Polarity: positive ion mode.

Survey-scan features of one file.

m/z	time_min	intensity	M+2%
363.065	4.84	7.5e2	-
207.486	4.84	7.2e2	-
341.082	4.84	6.8e2	-
339.067	4.84	6.5e2	-
323.073	4.84	5.3e2	-
207.409	4.84	5.0e2	-
175.037	4.84	4.9e2	-
730.083	4.84	3.5e2	-
208.395	4.84	3.5e2	-
1070.167	4.84	3.2e2	31
207.804	4.84	2.7e2	-
373.074	4.84	2.4e2	-
603.061	4.84	2.0e2	-
226.081	4.84	2.0e2	-
208.689	4.84	1.8e2	-
679.148	4.84	1.7e2	-
356.071	4.84	1.5e2	-
517.133	4.84	1.4e2	-
633.111	4.84	1.4e2	-
357.078	4.84	1.3e2	-
395.034	4.85	2.6e2	-
355.067	4.85	2.5e2	-
440.026	4.85	2.3e2	-
325.057	4.85	1.9e2	-
436.022	4.85	1.5e2	-
394.040	4.85	7.4e2	-
438.030	4.85	5.1e2	-
397.009	4.85	4.5e2	-
231.975	4.87	3.5e2	42
561.159	4.89	1.6e2	-
182.189	4.90	4.5e2	-
358.110	4.90	4.9e2	-
737.084	4.91	5.6e3	49
207.051	4.91	2.0e3	-
397.001	4.91	1.6e3	50
735.086	4.91	1.1e3	-
730.085	4.91	7.1e2	20
379.041	4.91	4.2e2	13
703.148	4.91	3.6e2	-
734.079	4.91	3.5e2	-
